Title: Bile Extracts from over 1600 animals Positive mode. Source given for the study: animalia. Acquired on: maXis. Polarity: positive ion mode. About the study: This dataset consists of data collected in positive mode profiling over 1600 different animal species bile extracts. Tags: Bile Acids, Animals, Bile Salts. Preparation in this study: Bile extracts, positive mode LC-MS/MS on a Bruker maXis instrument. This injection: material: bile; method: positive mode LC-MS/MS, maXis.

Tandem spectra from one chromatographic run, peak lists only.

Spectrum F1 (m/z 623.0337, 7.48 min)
mz = [623.032,558.016,541.008,540.002,477.990,475.989,455.979,415.974,413.972,393.972]
intensity = [9683,3718,1292,10000,4902,2234,2258,1381,1353,2001]

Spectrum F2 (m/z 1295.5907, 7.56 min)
mz = [684.665,661.296,661.244,660.300,659.291,659.200,648.624,274.085,158.015,135.000]
intensity = [810,1558,833,3542,10000,1184,1052,654,631,833]

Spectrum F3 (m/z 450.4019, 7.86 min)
mz = [448.384,176.062,162.026,135.003]
intensity = [10000,4505,5363,5628]

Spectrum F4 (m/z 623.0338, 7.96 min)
mz = [623.032,558.018,540.005,477.989,475.997,455.980,415.969,413.973,393.971,331.959]
intensity = [7926,4108,10000,3533,2413,2338,1625,1349,2686,1527]

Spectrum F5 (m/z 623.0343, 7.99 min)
mz = [623.033,558.014,541.006,540.005,477.983,475.995,455.993,415.974,413.975,393.970]
intensity = [7989,2379,1593,10000,4574,3013,2311,1699,1683,2730]

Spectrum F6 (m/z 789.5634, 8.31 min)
mz = [789.563,605.548,415.283,397.270,360.315,352.286,244.978,200.955,185.075,184.072]
intensity = [4438,281,495,269,306,273,363,410,504,10000]

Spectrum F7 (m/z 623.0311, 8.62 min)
mz = [623.034,558.020,540.005,477.988,477.919,475.993,455.985,393.965,226.949,216.925]
intensity = [10000,5009,9697,4150,1525,2122,2605,2654,1655,2680]

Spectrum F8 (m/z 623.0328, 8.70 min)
mz = [623.030,558.005,541.002,540.003,477.986,475.989,455.987,413.967,393.972,226.953]
intensity = [8931,3686,2017,10000,5590,2193,3511,1846,4262,2644]

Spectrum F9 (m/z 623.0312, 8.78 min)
mz = [623.033,564.501,558.018,540.007,477.990,475.987,455.988,331.953,226.948,216.922]
intensity = [9946,4466,5500,10000,4716,3065,2016,1970,2239,2043]

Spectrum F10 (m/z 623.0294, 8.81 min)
mz = [623.031,558.007,540.004,477.993,455.983,413.977,393.967,331.951,226.951,216.919]
intensity = [8146,4612,10000,5456,2306,2253,1883,3039,2327,1868]

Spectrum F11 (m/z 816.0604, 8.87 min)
mz = [478.833,474.902,410.857,336.929,270.973,226.948,216.925,200.956,184.071,184.014]
intensity = [766,846,773,1816,1510,1400,1532,1451,10000,824]

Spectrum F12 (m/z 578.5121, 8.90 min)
mz = [578.508,576.470,575.458,575.395,548.280,319.211,226.952,192.892,190.923,184.891]
intensity = [10000,1114,1228,587,542,610,626,595,663,526]

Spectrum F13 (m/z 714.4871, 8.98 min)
mz = [712.550,712.425,580.520,580.493,579.517,578.510,342.867,226.932,216.920,158.970]
intensity = [710,751,1066,771,2979,10000,528,706,695,492]

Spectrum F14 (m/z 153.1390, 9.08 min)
mz = [153.136,125.109,125.098,116.064,105.038,98.081,97.083,96.082]
intensity = [10000,815,631,612,473,592,460,1190]

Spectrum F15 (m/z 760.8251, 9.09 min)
mz = [699.492,352.898,294.942,227.954,226.951,218.920,216.920,200.948,184.072,158.961]
intensity = [759,1953,842,1082,8560,1886,4651,1660,10000,1901]

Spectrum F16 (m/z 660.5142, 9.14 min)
mz = [594.537,593.528,593.424,592.521,592.377,326.896,226.948,216.923,200.947,135.006]
intensity = [1141,3770,609,10000,774,516,665,762,504,629]

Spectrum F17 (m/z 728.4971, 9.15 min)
mz = [594.533,593.533,593.473,592.530,302.926,270.977,260.952,226.951,216.925,200.955]
intensity = [920,4712,1149,10000,653,641,605,1875,1785,1180]

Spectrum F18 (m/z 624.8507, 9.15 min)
mz = [623.031,622.031,540.018,539.972,477.991,475.961,289.943,226.945,216.924,158.967]
intensity = [2520,10000,1213,982,759,615,703,1215,1366,829]

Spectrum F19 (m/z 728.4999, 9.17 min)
mz = [594.529,594.482,593.529,592.524,592.409,226.951,218.915,216.920,200.950,158.964]
intensity = [720,511,4702,10000,966,1930,564,660,755,942]

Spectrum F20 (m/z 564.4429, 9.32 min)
mz = [444.385,299.150,298.146,298.115,226.950,226.896,190.084,178.086,158.962,121.065]
intensity = [1832,1820,2623,1912,10000,1210,2747,1190,9723,3225]

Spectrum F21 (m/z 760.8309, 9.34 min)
mz = [421.243,362.925,352.888,226.952,226.912,218.917,216.924,200.950,184.075,158.965]
intensity = [970,1355,1616,10000,1763,1970,7998,1639,6084,2532]

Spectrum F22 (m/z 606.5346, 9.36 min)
mz = [606.539,604.543,404.911,336.934,336.912,226.954,218.925,216.928,200.951,158.966]
intensity = [10000,413,500,823,693,737,663,723,6787,527]

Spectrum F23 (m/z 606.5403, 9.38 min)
mz = [606.532,604.483,344.876,226.944,218.920,216.922,206.903,200.952,164.917,158.965]
intensity = [10000,770,403,599,740,1244,458,4844,599,634]

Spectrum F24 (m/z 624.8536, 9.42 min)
mz = [623.044,622.031,557.992,539.986,477.986,455.983,421.226,226.950,216.924,158.963]
intensity = [1998,10000,600,729,712,773,753,2598,1846,1719]

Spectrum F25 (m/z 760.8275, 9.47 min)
mz = [421.227,420.888,352.895,226.947,218.926,216.924,200.957,184.077,174.951,158.962]
intensity = [679,823,1763,10000,862,2866,812,1127,641,1862]

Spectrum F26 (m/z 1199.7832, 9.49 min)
mz = [1199.773,1197.744,1197.668,1197.609,1197.531,720.893,420.880,315.011,226.955]
intensity = [10000,1145,338,351,179,203,290,190,749]

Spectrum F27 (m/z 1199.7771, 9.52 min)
mz = [1199.773,1197.799,1197.727,724.763,624.846,479.998]
intensity = [10000,362,343,120,109,107]

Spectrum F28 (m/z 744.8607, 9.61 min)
mz = [620.559,336.923,327.229,270.972,226.949,216.929,201.962,200.952,158.962,135.001]
intensity = [1204,2732,825,2673,3027,1370,946,10000,840,2430]

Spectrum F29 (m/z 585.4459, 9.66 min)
mz = [585.448,530.390,529.376,244.979,226.948,216.923,200.952,176.065,175.037,162.047]
intensity = [10000,820,1177,1031,1353,916,971,704,674,609]

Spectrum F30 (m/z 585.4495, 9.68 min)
mz = [585.457,529.392,529.344,270.976,257.146,226.947,200.952,190.923,184.882,158.959]
intensity = [10000,1193,678,651,640,944,770,1014,580,1014]

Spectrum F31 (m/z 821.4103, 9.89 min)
mz = [726.467,688.455,687.437,686.439,686.321,685.432,685.295,421.234,226.953,216.921]
intensity = [271,297,1058,4543,382,10000,437,286,1115,880]

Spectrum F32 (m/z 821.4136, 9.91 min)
mz = [687.436,686.445,685.437,685.286,420.882,410.855,226.950,218.913,216.923,135.008]
intensity = [1371,4812,10000,834,641,660,2306,742,2433,452]

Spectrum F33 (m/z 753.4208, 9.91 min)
mz = [687.466,686.436,685.430,685.307,495.272,421.233,226.948,218.927,218.893,216.924]
intensity = [674,3132,10000,801,657,535,1288,709,531,1671]

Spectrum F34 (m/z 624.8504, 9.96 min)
mz = [623.034,622.032,621.903,541.001,540.000,477.993,226.946,218.918,216.923,158.960]
intensity = [2812,10000,1155,938,2075,1852,6411,1964,5474,3364]

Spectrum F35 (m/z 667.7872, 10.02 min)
mz = [665.524,311.302,294.936,270.984,260.957,226.953,218.917,216.922,200.954,158.967]
intensity = [1182,1224,1808,2299,1039,10000,1075,1672,4924,2484]

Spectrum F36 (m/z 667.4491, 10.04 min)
mz = [336.914,326.944,326.901,311.291,270.977,226.949,218.920,216.928,200.946,158.963]
intensity = [1002,872,1197,1190,2776,10000,1182,981,3425,4226]

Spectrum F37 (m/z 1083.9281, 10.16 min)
mz = [555.451,554.454,554.356,553.455,474.923,430.916,422.230,421.223,226.953,158.963]
intensity = [709,3679,363,10000,417,354,491,295,1366,271]

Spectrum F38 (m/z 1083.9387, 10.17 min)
mz = [555.479,554.447,553.456,553.368,540.881,474.944,421.236,226.951,200.948,158.965]
intensity = [1484,3308,10000,1365,643,652,1106,2532,767,728]

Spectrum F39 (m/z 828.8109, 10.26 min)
mz = [420.873,362.924,352.893,284.919,227.959,226.952,226.908,218.917,216.923,158.964]
intensity = [1076,978,2190,836,1098,10000,1289,1180,4146,967]

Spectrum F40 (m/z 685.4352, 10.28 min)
mz = [685.435,345.209,233.178,226.952,219.066,218.918,216.924,206.894,158.970,135.001]
intensity = [10000,577,488,1909,533,646,2842,646,1218,981]

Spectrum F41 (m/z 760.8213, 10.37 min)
mz = [421.214,420.890,352.897,270.974,226.951,226.892,218.915,216.922,200.950,158.960]
intensity = [1730,1212,3538,1240,10000,1063,1920,7363,1332,3020]

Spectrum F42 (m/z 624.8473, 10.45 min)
mz = [623.039,622.934,622.024,621.955,540.008,393.967,226.954,218.921,216.922,158.965]
intensity = [2272,1223,10000,1891,1503,1189,7803,1797,3279,3459]

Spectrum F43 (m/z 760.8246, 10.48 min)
mz = [691.604,690.615,690.568,362.932,226.952,218.917,216.920,200.954,158.963,134.997]
intensity = [1847,1377,1357,1193,10000,1383,5640,1193,1586,812]

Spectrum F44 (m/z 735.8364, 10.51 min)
mz = [430.883,392.865,362.918,294.937,270.980,256.958,226.953,216.923,200.956,158.971]
intensity = [948,770,2747,1272,2747,1183,10000,1118,3015,1962]

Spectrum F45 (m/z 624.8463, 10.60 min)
mz = [623.018,622.029,558.019,540.005,477.994,351.951,226.948,216.921,158.964,135.005]
intensity = [2119,10000,661,1556,798,768,4092,3074,1415,671]

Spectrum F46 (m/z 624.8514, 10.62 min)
mz = [623.038,622.028,540.010,477.977,421.229,352.900,226.952,218.914,216.927,158.963]
intensity = [1947,10000,1697,1599,1066,888,7979,1198,3955,1921]

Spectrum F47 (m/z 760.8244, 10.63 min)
mz = [422.896,421.242,420.892,352.900,270.970,226.952,218.922,216.927,158.968,135.006]
intensity = [905,828,936,2637,1732,10000,1980,6831,4346,804]

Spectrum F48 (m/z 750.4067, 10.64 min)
mz = [712.393,711.383,710.378,709.385,270.981,270.950,226.952,216.925,176.068,158.965]
intensity = [2291,6504,4973,10000,1395,1254,2040,1254,819,983]

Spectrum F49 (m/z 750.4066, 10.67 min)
mz = [712.394,711.382,711.208,710.382,709.379,270.986,270.952,226.959,216.923,135.003]
intensity = [1357,3772,599,4983,10000,750,772,1907,842,1132]

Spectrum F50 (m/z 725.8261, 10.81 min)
mz = [686.444,685.433,685.370,317.872,314.998,294.940,270.975,226.950,218.916,216.920]
intensity = [3276,10000,2062,1006,1135,1006,1394,4053,1056,1165]

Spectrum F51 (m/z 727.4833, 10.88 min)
mz = [727.486,686.427,685.429,685.386,659.502,421.226,403.251,329.247,226.952,216.923]
intensity = [10000,1777,2222,1403,486,515,1287,468,1310,454]

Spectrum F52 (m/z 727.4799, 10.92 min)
mz = [727.480,686.439,685.438,685.346,403.259,321.235,239.086,226.947,216.930,200.944]
intensity = [10000,1594,1282,354,601,327,424,1208,403,371]

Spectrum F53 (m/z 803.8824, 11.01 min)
mz = [430.900,430.859,362.914,270.978,270.890,270.003,256.932,226.953,226.902,217.008]
intensity = [1904,665,3120,1855,745,681,648,10000,1159,656]

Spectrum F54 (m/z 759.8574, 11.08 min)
mz = [422.221,421.230,420.891,416.912,362.927,352.895,226.953,216.925,184.067,158.963]
intensity = [792,2328,1389,997,2410,2369,10000,1978,1356,898]

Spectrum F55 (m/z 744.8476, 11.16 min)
mz = [742.501,741.481,406.950,404.907,336.933,270.977,268.966,226.948,200.953,135.003]
intensity = [1080,1251,1653,1123,1896,10000,1338,3599,3684,2024]

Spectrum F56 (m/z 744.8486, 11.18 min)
mz = [742.506,741.495,472.911,404.921,336.925,270.977,270.943,226.947,200.955,135.004]
intensity = [1566,1891,1544,1479,2981,10000,2301,3716,2871,3918]

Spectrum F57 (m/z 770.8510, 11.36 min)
mz = [430.914,362.925,294.938,227.952,226.951,158.964]
intensity = [963,1812,835,340,10000,2184]

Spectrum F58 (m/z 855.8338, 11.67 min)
mz = [447.888,430.916,362.924,312.032,294.927,270.983,243.944,226.950,158.963,107.973]
intensity = [1113,900,908,1359,818,2234,1383,10000,1432,1072]

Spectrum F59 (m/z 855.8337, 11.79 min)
mz = [447.905,430.899,379.911,362.917,312.044,311.002,243.939,226.951,200.955,158.965]
intensity = [1182,1316,864,1458,1614,1111,2335,10000,807,1543]

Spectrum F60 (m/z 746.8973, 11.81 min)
mz = [405.986,336.924,270.979,226.953,200.953,158.964,135.002,134.980,134.019,132.983]
intensity = [978,1086,10000,5503,4382,1949,6211,1266,1003,1234]

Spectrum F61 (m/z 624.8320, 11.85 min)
mz = [623.021,622.029,621.943,421.229,421.189,226.953,216.926,200.956,158.961,135.005]
intensity = [2405,10000,1062,1537,612,2710,1353,1271,602,684]

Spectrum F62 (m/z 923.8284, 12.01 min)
mz = [447.910,379.919,362.930,312.044,294.939,270.983,243.943,226.953,216.901,200.950]
intensity = [1292,1448,2019,997,1136,1415,2421,10000,981,1349]

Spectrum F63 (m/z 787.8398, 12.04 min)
mz = [437.172,362.929,312.042,243.939,226.951,226.910,200.945,176.067,158.961,134.999]
intensity = [924,2162,1332,1245,10000,1237,971,1143,2404,924]

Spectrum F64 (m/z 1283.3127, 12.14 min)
mz = [1283.316,1281.309,1281.188,430.913,362.917,294.941,226.952,216.921,158.967,135.002]
intensity = [10000,9618,1919,989,1927,1267,8497,1626,1619,1172]

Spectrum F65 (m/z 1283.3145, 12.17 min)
mz = [1283.321,1281.310,1281.193,744.815,540.901,430.901,362.915,336.919,226.951,158.960]
intensity = [10000,6777,1443,391,540,788,482,475,2937,905]

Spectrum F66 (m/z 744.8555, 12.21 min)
mz = [650.865,473.910,472.908,404.916,336.928,270.974,268.941,226.950,200.953,158.964]
intensity = [397,443,1479,2256,6831,1143,667,3511,10000,1067]

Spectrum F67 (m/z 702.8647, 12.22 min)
mz = [430.914,362.925,294.940,227.955,226.952,158.964]
intensity = [392,1057,537,319,10000,2673]

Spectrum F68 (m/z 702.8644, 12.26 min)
mz = [430.910,362.924,294.938,227.957,226.952,158.965]
intensity = [522,1043,399,404,10000,2117]

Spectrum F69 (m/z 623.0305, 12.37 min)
mz = [623.031,558.013,541.014,540.004,477.984,475.991,455.987,415.979,413.977,393.966]
intensity = [10000,2125,1389,8007,4091,2020,1870,1205,1374,1691]

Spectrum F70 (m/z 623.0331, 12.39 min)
mz = [623.029,558.011,541.009,540.007,477.985,475.989,455.983,415.975,393.975,331.952]
intensity = [8365,3133,1640,10000,4306,1909,1512,1263,2089,1301]

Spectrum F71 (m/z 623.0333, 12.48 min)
mz = [623.031,558.016,540.005,477.989,475.989,455.989,415.971,413.979,393.974,331.954]
intensity = [9970,4124,10000,4015,2733,2616,2218,1770,2517,1605]

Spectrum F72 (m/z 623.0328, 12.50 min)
mz = [623.033,558.019,541.009,540.009,477.990,475.993,455.988,415.973,413.977,393.972]
intensity = [10000,3047,1139,8789,3856,2097,2173,1256,1258,2380]

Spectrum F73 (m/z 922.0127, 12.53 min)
mz = [922.011,690.576,678.993,677.978,622.002,521.946,372.980,301.144,236.907,178.968]
intensity = [10000,434,415,410,395,336,345,1757,464,365]

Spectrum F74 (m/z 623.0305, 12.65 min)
mz = [623.030,558.016,540.007,477.990,475.995,455.987,415.970,413.975,393.969,331.954]
intensity = [8992,3226,10000,3858,2802,1932,1569,1899,2412,1452]

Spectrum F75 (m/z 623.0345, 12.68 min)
mz = [623.030,558.017,541.009,540.005,477.990,475.995,455.988,415.973,413.974,393.971]
intensity = [8982,3003,1289,10000,3743,2000,1862,1283,1585,2022]

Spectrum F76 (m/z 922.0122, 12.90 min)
mz = [922.016,790.009,789.957,677.990,622.034,301.133]
intensity = [10000,379,211,215,343,301]

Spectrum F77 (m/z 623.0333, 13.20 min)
mz = [623.031,558.016,541.009,540.007,477.988,475.992,455.990,415.971,413.976,393.972]
intensity = [8027,3438,1077,10000,4059,2228,2151,1420,1262,2350]

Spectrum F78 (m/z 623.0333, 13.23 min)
mz = [623.031,558.018,540.007,477.989,475.993,455.989,415.970,413.977,393.970,331.953]
intensity = [8851,3239,10000,3245,2447,1558,1463,1385,2200,1266]

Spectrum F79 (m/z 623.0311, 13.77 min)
mz = [623.032,558.015,541.011,540.006,477.988,475.993,455.986,415.970,413.979,393.971]
intensity = [9061,3266,1057,10000,3839,2524,1817,1403,1337,2371]
